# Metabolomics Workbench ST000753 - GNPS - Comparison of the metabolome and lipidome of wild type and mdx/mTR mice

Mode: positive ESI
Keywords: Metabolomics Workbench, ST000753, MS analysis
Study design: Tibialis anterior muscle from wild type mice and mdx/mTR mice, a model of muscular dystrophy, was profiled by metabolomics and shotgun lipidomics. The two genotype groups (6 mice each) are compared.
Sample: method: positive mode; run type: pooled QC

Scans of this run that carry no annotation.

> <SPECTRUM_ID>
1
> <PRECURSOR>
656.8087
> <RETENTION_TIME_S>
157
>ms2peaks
337.0235;20
393.0909;25
525.1848;60
526.1818;33
527.1835;74
581.2424;276
582.2431;84
583.2479;376
637.3044;849
638.3085;33
639.3110;999
640.3210;47
648.2974;38
654.3295;134
656.8047;335
//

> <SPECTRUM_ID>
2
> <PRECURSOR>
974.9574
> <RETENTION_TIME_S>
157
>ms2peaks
581.2401;141
637.3054;999
638.3118;93
639.3104;64
640.3149;41
654.3300;273
655.3346;23
656.3367;21
659.2863;671
660.2938;23
966.4556;49
974.9590;913
//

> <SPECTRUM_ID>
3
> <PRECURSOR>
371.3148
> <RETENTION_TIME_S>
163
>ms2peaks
59.0624;144
71.0869;20
101.0600;65
102.1283;16
109.0987;17
111.0428;98
129.0542;343
147.0648;123
241.1755;131
259.1905;140
270.2739;25
311.2127;28
311.2728;19
336.2917;18
336.3082;19
353.2987;66
354.3470;437
371.3119;999
//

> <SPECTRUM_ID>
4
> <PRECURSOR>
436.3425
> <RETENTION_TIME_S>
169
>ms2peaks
88.1139;40
149.0219;209
167.0332;46
181.0240;31
261.0430;59
261.1514;27
279.1689;29
321.2107;28
363.1732;33
377.1274;118
391.2849;259
395.0949;31
395.2759;29
401.3109;29
419.2557;345
419.2930;31
419.3389;27
436.3467;999
//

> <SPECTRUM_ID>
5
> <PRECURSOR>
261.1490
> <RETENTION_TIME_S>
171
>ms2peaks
59.0620;110
98.9752;999
99.9781;397
139.9968;283
141.0031;327
149.0977;75
149.1391;199
152.1131;151
158.9940;617
159.0323;411
160.0031;123
160.0342;509
181.0874;110
201.0217;87
201.0527;145
201.0679;231
218.1482;120
220.0545;310
//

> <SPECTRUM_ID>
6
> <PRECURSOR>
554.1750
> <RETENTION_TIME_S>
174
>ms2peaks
207.0307;80
223.0628;247
266.9980;156
281.0507;193
297.0804;56
341.0172;26
355.0686;629
371.1002;999
429.0927;22
445.1184;20
519.1384;64
537.1492;119
554.1722;215
//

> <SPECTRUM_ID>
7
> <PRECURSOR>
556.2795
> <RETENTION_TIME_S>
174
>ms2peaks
159.0784;133
223.0639;130
225.0605;94
266.9976;61
268.9972;72
281.0529;73
283.0476;91
355.0713;158
356.0715;109
357.0685;426
371.1009;261
372.1020;163
373.0990;646
483.1925;82
521.1340;64
539.1500;117
539.2562;999
556.2770;117
//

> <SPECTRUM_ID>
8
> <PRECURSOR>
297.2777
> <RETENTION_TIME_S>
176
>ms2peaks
97.1025;21
121.0256;34
127.0939;24
149.0245;999
150.0267;818
155.0846;23
205.0875;90
206.0879;204
243.2121;29
265.2646;33
280.1633;391
281.0596;22
297.2791;143
//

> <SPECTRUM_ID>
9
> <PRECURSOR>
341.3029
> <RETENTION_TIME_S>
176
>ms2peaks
59.0609;389
59.0683;94
67.0517;300
83.0897;111
85.0643;169
91.0598;117
139.1073;144
152.0691;151
165.0729;589
169.0902;318
187.1298;167
229.0472;740
247.0552;768
281.0631;102
296.2893;999
323.2371;439
324.2954;440
341.3000;653
//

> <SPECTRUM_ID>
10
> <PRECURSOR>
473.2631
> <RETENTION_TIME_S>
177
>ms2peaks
59.0627;147
88.1155;33
189.0238;12
191.1175;12
301.1443;47
413.2622;226
414.2682;12
456.3714;18
473.2668;999
//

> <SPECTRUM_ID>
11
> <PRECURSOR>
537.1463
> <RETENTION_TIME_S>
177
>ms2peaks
73.0475;70
207.0337;74
223.0561;39
223.0659;229
266.9985;242
267.0116;98
269.1237;28
281.0505;257
355.0706;792
371.1028;999
403.1953;35
403.2060;67
403.2253;35
416.0340;35
429.0707;53
477.2284;56
477.2593;56
503.1093;58
//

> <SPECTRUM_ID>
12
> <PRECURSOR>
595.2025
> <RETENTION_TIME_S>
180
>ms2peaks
59.0627;190
317.1166;44
428.8528;6
532.9232;13
535.1143;6
535.1852;17
535.2325;8
537.2866;14
554.2476;17
595.2021;999
//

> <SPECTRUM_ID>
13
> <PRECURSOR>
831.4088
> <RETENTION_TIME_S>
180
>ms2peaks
184.0753;20
301.1406;122
553.2538;999
813.5505;24
831.4081;307
//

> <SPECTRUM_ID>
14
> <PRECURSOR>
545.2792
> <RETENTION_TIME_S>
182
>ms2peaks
165.0311;34
183.0408;111
229.0035;253
379.1087;103
435.1703;999
545.2837;489
//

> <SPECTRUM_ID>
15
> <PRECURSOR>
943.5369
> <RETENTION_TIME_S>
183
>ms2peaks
413.2676;493
553.2551;999
943.5297;740
//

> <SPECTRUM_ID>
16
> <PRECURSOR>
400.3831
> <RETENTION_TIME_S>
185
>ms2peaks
59.0632;24
85.0287;35
88.1126;232
183.0794;54
273.2563;40
291.2693;95
311.2942;999
333.2769;45
341.2686;25
341.3015;22
347.3295;57
351.2883;49
365.2429;29
365.3068;125
365.3395;212
382.3311;34
383.3180;193
383.3476;132
//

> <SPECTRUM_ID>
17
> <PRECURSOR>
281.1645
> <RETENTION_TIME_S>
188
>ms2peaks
121.0288;33
122.0336;35
123.0340;24
149.0226;499
150.0257;885
151.0280;999
205.0858;36
206.0893;63
207.0938;194
281.1642;222
//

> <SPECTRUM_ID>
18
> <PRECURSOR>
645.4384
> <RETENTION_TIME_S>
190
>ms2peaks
301.1390;999
367.2885;125
585.4033;22
645.4346;365
//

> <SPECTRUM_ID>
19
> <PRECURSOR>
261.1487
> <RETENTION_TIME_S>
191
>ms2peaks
81.0732;379
98.9756;995
140.0011;997
158.9923;797
159.0603;398
159.9948;999
226.1366;950
//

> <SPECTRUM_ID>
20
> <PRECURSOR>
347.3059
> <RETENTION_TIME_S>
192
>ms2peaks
57.0695;36
58.0745;24
59.0596;25
71.0864;41
95.0831;31
124.1215;54
133.0664;92
174.1309;127
174.9933;42
253.2590;77
264.1609;52
269.9740;132
329.2999;999
330.0148;29
330.2635;29
//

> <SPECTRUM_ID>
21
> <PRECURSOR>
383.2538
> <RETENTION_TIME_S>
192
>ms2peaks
301.1435;53
323.2245;999
324.2308;34
341.2353;23
383.2507;660
//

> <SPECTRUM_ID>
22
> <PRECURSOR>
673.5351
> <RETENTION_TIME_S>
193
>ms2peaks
329.2427;999
367.2822;184
389.2676;56
613.5046;64
673.5351;774
//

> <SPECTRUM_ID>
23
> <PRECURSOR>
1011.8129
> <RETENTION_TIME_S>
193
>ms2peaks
309.2113;25
383.2450;17
635.4913;31
667.5186;772
727.5380;84
1011.8115;999
//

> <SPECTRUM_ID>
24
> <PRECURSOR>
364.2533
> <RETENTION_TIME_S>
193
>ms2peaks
151.0988;21
253.2524;32
254.2523;33
255.2593;108
273.2697;29
323.2233;999
327.2830;29
328.2840;31
329.2974;452
341.2322;30
347.3073;448
364.2515;122
//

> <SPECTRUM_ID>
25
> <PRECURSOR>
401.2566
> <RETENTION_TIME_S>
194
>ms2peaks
59.0661;236
161.1348;90
203.0709;135
311.3048;167
312.2938;230
312.3080;125
323.2299;999
323.2523;128
334.2794;130
343.2873;88
360.3215;90
366.3054;181
366.3384;91
383.2438;162
383.3106;185
384.3226;232
384.3420;93
401.2610;552
//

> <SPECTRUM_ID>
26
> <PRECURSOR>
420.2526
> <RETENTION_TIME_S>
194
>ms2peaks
149.0278;42
281.0220;43
313.0013;52
325.0424;57
336.1829;68
338.2021;999
356.2092;74
379.2251;241
385.3330;43
403.1562;22
//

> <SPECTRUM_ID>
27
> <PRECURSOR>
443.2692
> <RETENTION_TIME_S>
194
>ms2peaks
309.2100;248
323.2256;999
324.2277;29
341.2356;37
383.2515;268
443.2660;375
//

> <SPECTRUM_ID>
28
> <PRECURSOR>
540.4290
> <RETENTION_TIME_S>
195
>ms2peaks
165.0866;87
191.1057;315
235.0973;123
253.1061;289
271.1157;123
323.2181;54
327.1934;71
389.2928;72
461.4082;52
480.2605;53
482.2545;53
487.4228;94
496.3299;40
522.4039;42
523.3743;133
523.3936;278
523.4174;285
540.4313;999
//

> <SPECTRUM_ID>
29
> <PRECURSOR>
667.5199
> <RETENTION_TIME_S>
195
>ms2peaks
277.1687;7
301.1381;19
309.2105;131
323.2257;274
324.2364;15
329.2325;11
341.2558;7
383.2439;38
383.2586;11
413.2703;7
607.3658;7
607.3979;36
607.4945;257
649.4926;9
665.4370;7
667.5146;999
//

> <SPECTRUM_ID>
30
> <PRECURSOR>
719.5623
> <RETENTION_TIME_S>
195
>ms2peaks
329.2404;142
392.2822;36
413.2651;999
604.5315;22
659.2971;33
//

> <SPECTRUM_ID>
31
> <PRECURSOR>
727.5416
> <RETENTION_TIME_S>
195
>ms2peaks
309.2100;100
323.2240;126
383.1641;21
383.2408;49
413.2631;36
415.2657;33
443.2675;164
607.4985;225
607.5305;21
667.5206;999
727.5461;276
//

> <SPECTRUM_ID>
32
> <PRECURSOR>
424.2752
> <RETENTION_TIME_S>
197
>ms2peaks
239.1464;31
323.2234;999
341.2351;32
364.2527;73
383.2503;127
383.2902;21
407.3445;40
//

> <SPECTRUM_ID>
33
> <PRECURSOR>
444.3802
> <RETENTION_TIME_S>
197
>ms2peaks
59.0630;324
185.1145;11
323.2143;17
323.2311;23
324.2285;104
363.2930;10
377.3508;15
383.2499;18
384.2536;55
395.3100;11
395.3471;14
395.3861;10
409.3745;36
426.3443;16
427.2991;9
427.3389;38
427.3792;46
444.3784;999
//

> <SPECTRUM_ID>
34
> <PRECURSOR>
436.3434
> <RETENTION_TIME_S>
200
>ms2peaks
149.0219;264
167.0321;50
217.0517;26
261.0363;15
261.1410;37
261.1573;16
279.0533;12
279.1640;55
285.2815;22
376.2774;28
377.1268;67
391.2866;375
395.1049;30
419.2658;12
419.3201;35
419.3677;45
419.3853;17
436.3431;999
//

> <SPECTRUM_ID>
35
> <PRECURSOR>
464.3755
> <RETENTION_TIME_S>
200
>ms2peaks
74.0976;420
178.0894;12
207.0328;50
223.0606;70
225.0392;16
341.0154;32
343.0128;53
391.2838;26
404.3402;21
405.2356;14
429.0903;102
429.3205;22
446.3808;26
447.0949;35
447.1141;33
447.3555;14
447.3838;28
464.3734;999
//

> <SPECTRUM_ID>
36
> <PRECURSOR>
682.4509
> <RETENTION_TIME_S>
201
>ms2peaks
59.0620;49
119.0868;12
133.0642;10
194.0192;8
237.1707;10
353.1889;10
441.1962;25
531.2736;40
545.2484;16
552.3566;11
581.2786;13
581.2933;8
629.5208;8
637.3445;129
665.3421;70
665.4834;12
680.2847;12
682.4516;999
//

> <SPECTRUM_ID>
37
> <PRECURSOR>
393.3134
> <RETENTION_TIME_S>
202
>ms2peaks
57.0763;26
71.0862;61
113.1275;22
114.1373;27
121.0279;31
122.0328;22
149.0224;999
150.0262;888
151.0275;477
151.0851;35
167.0313;150
168.0370;142
169.0397;95
262.1472;49
280.1621;129
281.1651;157
//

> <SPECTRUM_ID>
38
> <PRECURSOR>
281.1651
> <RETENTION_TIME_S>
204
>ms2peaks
121.0294;22
122.0317;35
149.0218;457
150.0252;785
151.0271;999
205.0905;50
206.0882;100
207.0909;172
281.1653;296
//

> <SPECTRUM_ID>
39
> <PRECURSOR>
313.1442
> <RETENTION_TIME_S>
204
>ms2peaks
59.0610;27
91.0547;779
149.0220;999
170.0481;20
170.0776;41
170.1089;20
183.0660;28
205.0870;314
212.0927;61
212.1155;68
277.2184;52
281.2513;70
295.2315;36
313.1479;505
//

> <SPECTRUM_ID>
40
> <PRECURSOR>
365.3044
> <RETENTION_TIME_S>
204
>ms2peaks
59.0647;39
83.0882;10
85.0644;10
93.0712;5
95.0877;16
149.0242;34
193.1123;62
214.9547;8
221.1582;17
244.9268;35
264.1356;36
273.2570;51
279.1595;19
320.2916;100
320.3090;65
333.2689;78
333.2827;208
365.3033;999
//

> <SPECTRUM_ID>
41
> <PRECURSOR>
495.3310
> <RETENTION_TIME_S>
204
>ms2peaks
301.1406;61
413.2669;954
477.2234;42
477.4164;49
495.3274;999
//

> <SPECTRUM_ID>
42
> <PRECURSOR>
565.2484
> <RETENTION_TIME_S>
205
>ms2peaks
159.0783;19
205.0508;30
215.1446;52
223.0523;127
271.1976;27
271.2154;37
279.1101;45
297.1140;21
335.1786;77
393.2589;24
453.1254;45
505.0596;20
505.2167;27
509.1654;31
509.1908;191
509.2263;41
530.1835;14
565.2468;999
//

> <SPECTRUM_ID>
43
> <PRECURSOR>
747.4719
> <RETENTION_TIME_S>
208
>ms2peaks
177.0880;70
178.0975;50
219.1684;26
276.0994;97
294.1035;35
382.1491;61
400.1714;24
438.1995;95
456.1911;26
456.2178;26
506.1918;301
562.2484;213
562.2673;145
600.3083;80
618.3151;999
674.3802;388
730.4399;280
747.4830;705
//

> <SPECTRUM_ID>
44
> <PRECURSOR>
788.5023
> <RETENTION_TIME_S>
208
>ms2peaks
59.0626;18
177.1037;9
184.0730;50
186.0775;8
285.1631;9
397.2982;32
398.2916;36
587.4270;9
603.5313;39
605.4050;8
647.4918;14
647.5248;20
756.4683;6
770.5137;18
771.4387;9
771.5835;29
786.0056;17
788.5027;999
//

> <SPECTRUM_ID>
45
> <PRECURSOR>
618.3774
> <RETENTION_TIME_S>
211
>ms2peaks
88.1131;135
331.1324;6
359.1711;6
427.3125;9
441.3201;31
453.3521;11
455.3426;32
506.1983;9
531.2758;17
545.1620;6
558.1310;9
558.2414;7
559.1768;7
577.2143;8
583.3604;8
583.4091;9
601.4404;7
618.3766;999
//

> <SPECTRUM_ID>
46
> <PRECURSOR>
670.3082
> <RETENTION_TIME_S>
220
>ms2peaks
541.1579;79
597.2192;225
653.2823;999
670.3089;246
//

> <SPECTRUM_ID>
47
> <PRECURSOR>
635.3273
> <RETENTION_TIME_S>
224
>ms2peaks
163.1116;13
215.1414;7
219.1727;27
223.0522;10
241.1937;9
271.2029;11
279.1108;12
335.1783;10
361.0947;17
411.0733;6
467.1400;58
523.2004;119
579.2626;156
618.4258;18
633.2887;6
635.3223;999
//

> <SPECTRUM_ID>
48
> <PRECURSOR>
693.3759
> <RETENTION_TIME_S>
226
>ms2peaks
59.0638;51
301.1408;329
302.1465;321
303.1469;128
413.2688;608
414.2701;999
415.2704;961
578.5318;65
633.3146;29
676.3559;26
//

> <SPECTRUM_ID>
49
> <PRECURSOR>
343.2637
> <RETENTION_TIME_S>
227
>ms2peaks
59.0624;45
145.1050;24
163.0779;97
200.0910;24
215.1827;21
256.1614;31
261.1133;24
283.2093;20
293.1906;49
301.1363;130
302.1451;999
325.2322;26
326.3161;81
343.2628;484
//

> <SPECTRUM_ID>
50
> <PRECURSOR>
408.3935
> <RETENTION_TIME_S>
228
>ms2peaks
71.0874;30
113.1327;33
149.0229;999
167.0335;161
261.1498;31
279.1594;110
391.2846;693
408.3934;30
//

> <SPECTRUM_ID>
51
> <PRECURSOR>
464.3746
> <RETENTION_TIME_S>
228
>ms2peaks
74.0978;581
88.1143;31
149.0249;17
279.1564;14
362.3088;14
391.3038;12
423.3226;42
429.0946;18
429.3370;23
447.1263;26
447.2501;18
447.2905;13
447.3969;19
447.4257;26
464.3778;999
//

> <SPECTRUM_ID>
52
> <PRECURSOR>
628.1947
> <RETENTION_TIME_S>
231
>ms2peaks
207.0317;56
223.0631;273
241.0743;38
266.9991;164
281.0512;185
297.0820;92
341.0178;183
355.0702;859
371.1014;999
389.1118;30
429.0887;176
445.1203;323
593.1584;93
611.1682;79
628.1949;606
//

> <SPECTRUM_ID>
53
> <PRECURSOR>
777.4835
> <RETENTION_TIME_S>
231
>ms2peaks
163.1111;40
179.1042;77
184.0758;21
219.1739;350
346.1731;23
413.2708;26
468.2012;27
524.2767;146
592.2582;57
630.3138;40
636.4816;21
648.3293;368
686.3984;31
704.3954;134
715.2864;28
742.4130;53
759.4993;81
777.4822;999
//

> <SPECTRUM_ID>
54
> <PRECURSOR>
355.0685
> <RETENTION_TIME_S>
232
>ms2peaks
73.0482;100
97.1006;19
102.0846;19
135.1150;28
250.9692;122
266.9981;423
267.1250;24
279.1690;40
285.0040;24
292.8694;33
295.1989;41
295.2195;17
303.3090;38
321.3054;43
323.2996;91
336.8898;35
338.3403;332
355.0706;999
//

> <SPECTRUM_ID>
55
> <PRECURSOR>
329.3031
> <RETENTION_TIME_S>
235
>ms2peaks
59.0631;172
88.1152;114
98.9848;999
174.9922;375
176.9888;259
183.0586;168
239.2388;137
250.9921;150
251.0054;164
252.9959;676
269.1942;136
276.2724;314
294.2869;299
311.2813;109
311.2988;234
312.2990;934
312.3255;778
329.3055;413
//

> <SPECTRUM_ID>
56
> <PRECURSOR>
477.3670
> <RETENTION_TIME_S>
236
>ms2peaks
59.0624;133
117.0098;41
147.0208;23
165.0298;84
183.0411;140
229.0023;376
361.0933;37
379.1048;99
417.1572;152
435.1706;929
445.3741;35
477.3729;999
//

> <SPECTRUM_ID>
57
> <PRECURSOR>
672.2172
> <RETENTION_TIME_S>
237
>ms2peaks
59.0620;76
301.1455;25
393.2996;125
394.2997;140
394.3607;19
399.2330;21
475.0208;37
518.9772;19
547.0174;94
559.0613;69
577.0792;47
611.8734;27
612.2749;42
637.1513;28
637.4417;31
654.1451;19
655.3837;25
672.2182;999
//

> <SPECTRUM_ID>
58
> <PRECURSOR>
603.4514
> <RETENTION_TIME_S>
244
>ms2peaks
59.0628;48
219.1751;6
325.1447;7
325.3178;9
338.3007;7
414.2742;6
415.3357;125
456.4018;8
527.3887;30
527.4102;18
543.2004;9
543.3139;7
543.3600;13
544.3516;7
545.3783;51
545.4133;18
603.4513;999
//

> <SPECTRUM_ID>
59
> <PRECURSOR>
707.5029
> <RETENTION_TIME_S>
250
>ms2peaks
59.0636;148
88.1141;199
163.1090;153
184.0766;186
219.1742;965
254.1080;84
301.1492;52
316.1925;93
317.1159;372
413.2752;168
416.1967;51
416.2173;117
429.2406;999
578.3188;370
634.3928;198
647.2348;267
647.3990;172
690.4221;164
//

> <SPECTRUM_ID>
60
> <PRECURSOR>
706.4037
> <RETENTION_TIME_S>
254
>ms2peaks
88.1128;161
184.0735;50
316.1869;7
343.2198;8
393.2895;6
413.2604;20
428.2765;13
443.2403;7
547.4669;7
629.5120;5
646.1866;6
646.2791;8
671.5038;12
688.4879;8
689.4933;7
706.3973;999
//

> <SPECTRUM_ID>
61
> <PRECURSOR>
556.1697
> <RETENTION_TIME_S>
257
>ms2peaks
177.1171;22
207.0328;138
223.0626;418
225.0593;64
243.0678;21
266.9978;95
269.1161;54
281.0501;565
297.0810;392
299.0770;143
355.0681;396
371.1013;637
371.2197;52
413.2613;75
445.0751;20
496.0931;21
539.4321;27
556.1675;999
//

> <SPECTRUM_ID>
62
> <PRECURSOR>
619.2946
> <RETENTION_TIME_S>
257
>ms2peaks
117.0096;18
229.1381;5
305.0983;6
361.1488;8
417.2148;5
473.2746;14
507.1747;16
533.2163;16
545.4494;6
559.0768;11
563.2117;8
563.2310;21
589.2717;79
589.3123;32
601.4216;9
601.4769;26
619.2940;999
//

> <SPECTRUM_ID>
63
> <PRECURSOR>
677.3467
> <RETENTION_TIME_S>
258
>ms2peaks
59.0615;61
101.1096;34
398.3105;17
399.1109;14
399.1955;17
399.2745;14
399.2976;21
413.2722;21
579.5121;14
579.5385;73
579.5834;16
616.1661;51
616.1935;24
617.1783;599
617.2791;29
619.3674;17
645.4953;13
677.3444;999
//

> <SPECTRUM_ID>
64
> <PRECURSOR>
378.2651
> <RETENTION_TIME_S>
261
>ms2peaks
83.0827;33
100.1128;856
149.0186;58
197.0801;30
217.0512;31
255.9787;51
256.9630;144
257.9714;85
257.9925;34
262.0497;99
295.1811;36
311.0103;33
337.2957;29
343.2174;49
343.2932;150
361.3102;30
361.3282;148
378.2674;999
//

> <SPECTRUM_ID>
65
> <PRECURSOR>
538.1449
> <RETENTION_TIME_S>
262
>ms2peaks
207.0323;349
223.0627;999
281.0507;968
297.0824;138
299.0606;194
415.0348;35
431.0717;35
503.1073;115
521.1162;529
538.1434;672
//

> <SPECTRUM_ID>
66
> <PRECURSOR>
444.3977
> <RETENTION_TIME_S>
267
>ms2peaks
59.0625;13
111.0447;15
121.0979;13
129.0564;25
157.0858;10
174.1474;50
185.1161;33
311.2908;144
324.2348;15
363.3212;19
367.3245;12
391.3524;21
395.3439;22
409.3647;180
409.4118;13
427.3106;11
427.3768;238
444.4040;999
//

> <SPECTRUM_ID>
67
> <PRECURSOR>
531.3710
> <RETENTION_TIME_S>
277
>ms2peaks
59.0624;84
133.0641;9
464.4381;6
471.3424;23
496.4314;6
496.4581;12
513.4296;25
531.3701;999
//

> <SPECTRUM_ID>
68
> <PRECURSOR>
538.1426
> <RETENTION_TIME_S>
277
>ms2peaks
147.0660;47
207.0300;290
221.0870;38
223.0632;555
265.0153;28
281.0505;925
297.0833;192
299.0598;158
326.9806;47
341.0368;24
384.9461;34
400.9909;152
401.0182;26
415.0433;35
431.0761;63
503.1103;237
521.1157;999
538.1431;583
//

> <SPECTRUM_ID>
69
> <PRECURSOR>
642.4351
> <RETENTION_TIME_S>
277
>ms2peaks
105.0692;22
119.0856;39
239.2363;59
385.2940;175
487.3441;100
505.3540;250
512.1951;64
513.1989;85
568.2496;27
569.2589;89
624.3219;24
625.3209;999
625.4111;390
642.4387;357
//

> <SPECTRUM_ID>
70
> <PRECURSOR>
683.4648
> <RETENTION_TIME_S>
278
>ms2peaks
223.0517;21
335.1801;24
336.1809;31
454.1299;35
455.1312;28
509.1878;35
510.1894;130
511.1924;201
566.2541;56
567.2562;149
621.3130;39
622.3153;194
623.3176;999
//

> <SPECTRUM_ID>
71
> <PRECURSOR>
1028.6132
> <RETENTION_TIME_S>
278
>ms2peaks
391.2823;24
509.1868;38
565.2469;65
621.3108;999
638.3385;417
1028.6130;191
//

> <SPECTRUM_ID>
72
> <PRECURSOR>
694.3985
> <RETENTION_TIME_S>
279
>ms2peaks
74.0980;112
579.5322;105
621.3126;43
692.1817;9
694.3964;999
//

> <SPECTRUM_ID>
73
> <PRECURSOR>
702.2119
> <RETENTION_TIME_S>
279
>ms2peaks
207.0319;31
223.0624;140
267.0002;100
281.0505;164
297.0807;107
315.0912;32
341.0173;247
355.0699;559
371.1008;579
429.0885;444
445.1193;433
463.1288;23
519.1394;35
643.2895;54
644.2933;82
651.1461;23
667.1726;151
702.2133;999
//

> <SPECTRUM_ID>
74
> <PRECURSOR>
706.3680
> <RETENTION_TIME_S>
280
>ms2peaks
86.0721;426
184.0731;347
283.0475;312
343.0133;336
356.0720;395
357.0717;879
358.0685;399
359.0694;511
372.1027;303
373.0982;999
374.0982;422
375.0981;492
431.0841;687
432.0859;345
433.0854;593
447.1196;592
449.1157;611
671.1705;543
//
